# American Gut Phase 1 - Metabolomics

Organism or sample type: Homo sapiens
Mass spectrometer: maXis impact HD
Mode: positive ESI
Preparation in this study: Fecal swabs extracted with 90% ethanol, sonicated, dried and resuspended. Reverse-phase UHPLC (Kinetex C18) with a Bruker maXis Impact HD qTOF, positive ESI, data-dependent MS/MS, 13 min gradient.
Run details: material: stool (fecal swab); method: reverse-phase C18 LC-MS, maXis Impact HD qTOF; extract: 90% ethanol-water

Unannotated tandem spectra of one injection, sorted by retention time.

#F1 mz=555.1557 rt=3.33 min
#MZ	Height [%]
143.0815	33
144.0840	12
147.0914	18
160.0405	13
162.0547	14
165.0629	100
171.0609	19
183.0431	15
199.0397	19
217.0480	21
280.0624	12
294.1169	16
298.0725	28
337.1111	47
350.1171	40
372.1031	25
514.1625	11
530.1273	32

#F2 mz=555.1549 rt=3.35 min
#MZ	Height [%]
143.0820	56
165.0619	100
171.0607	13
201.0547	15
218.0889	10
280.0630	15
294.1182	10
298.0660	18
323.1049	10
337.1106	37
341.1132	10
350.1162	38
351.1194	12
372.0923	34
375.0965	13
394.0994	11
457.1204	12
530.1340	22

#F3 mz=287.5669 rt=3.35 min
#MZ	Height [%]
114.0350	26
130.0683	12
132.0802	100
143.0818	65
147.0903	14
160.0403	46
187.0609	36
194.0464	10
196.0689	44
199.0381	88
201.0560	17
217.0495	67
221.0495	11
224.0331	12
235.0496	13
242.0452	27
245.0535	14
260.0554	40

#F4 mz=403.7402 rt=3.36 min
#MZ	Height [%]
87.0409	10
89.0580	100
107.0670	10
133.0840	46
134.0910	23
143.0780	10
166.0915	22
167.0976	11
177.1123	35
188.1025	16
207.0576	11
217.1002	10
221.1370	16
251.0867	13
324.7507	15
381.1994	12
384.7332	13
395.2317	39

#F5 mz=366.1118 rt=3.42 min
#MZ	Height [%]
85.0377	8
115.0238	6
128.0503	11
132.0794	4
143.0830	5
154.1245	8
165.0698	5
173.0694	5
174.0566	40
175.0554	6
181.0232	5
183.1543	5
216.0731	25
302.0930	5
327.2053	6
348.0993	100
349.1013	9
350.1081	5

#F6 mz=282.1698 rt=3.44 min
#MZ	Height [%]
95.0817	8
111.0433	19
131.0497	6
137.0932	6
154.1213	36
166.1216	28
195.0687	9
197.0606	8
197.1326	7
204.1619	10
205.0844	8
205.9803	7
237.0544	7
240.0587	8
246.1507	14
250.0889	8
264.1591	100
265.1679	22

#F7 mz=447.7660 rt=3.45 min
#MZ	Height [%]
80.0530	27
89.0594	100
90.0612	28
133.0845	97
144.0768	42
166.0901	58
175.0913	18
177.1108	65
188.1046	57
199.1217	16
210.1165	41
221.1375	31
232.1307	47
243.1519	23
254.1488	15
437.2788	17
439.2591	71
439.7623	24

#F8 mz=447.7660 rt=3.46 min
#MZ	Height [%]
89.0580	73
133.0842	82
144.0739	20
166.0888	44
177.1099	25
178.1147	11
188.1041	26
210.1138	35
221.1380	22
232.1307	23
265.1688	13
276.1584	14
428.2569	11
428.7563	10
436.7774	10
439.2552	100
439.7516	47
440.2485	12

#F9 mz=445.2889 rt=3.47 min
#MZ	Height [%]
89.0581	77
103.0375	31
133.0836	88
166.0891	100
177.1114	31
178.0610	28
199.1202	35
221.1347	87
232.1367	36
233.0674	37
243.1559	29
251.0793	38
254.1418	50
276.1553	68
402.4417	26
439.2451	63
439.7524	71
443.2948	29

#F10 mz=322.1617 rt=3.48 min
#MZ	Height [%]
102.9837	2
111.0166	2
116.0680	2
121.0631	2
126.0096	2
166.1166	2
200.1478	2
203.0928	2
213.1249	2
221.0913	2
246.1010	2
248.1216	11
249.1290	2
289.2031	2
297.1586	2
304.1525	5
320.1687	3
322.1607	100

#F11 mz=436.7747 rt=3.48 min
#MZ	Height [%]
89.0588	100
124.0769	30
133.0845	58
140.0836	14
155.1018	32
164.1135	16
177.1060	41
180.1010	23
221.1365	60
243.1547	17
282.1646	13
303.1750	20
308.0369	14
309.1793	30
310.6970	14
361.2074	14
428.2697	38
436.7804	14

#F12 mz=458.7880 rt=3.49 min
#MZ	Height [%]
80.0530	9
89.0589	100
117.0943	15
133.0852	90
134.0882	12
144.0729	12
155.1056	12
166.0874	33
177.1113	61
178.1182	20
188.1050	36
199.1271	18
221.1385	48
243.1501	19
254.1396	16
265.1601	9
450.2786	14
457.2348	40
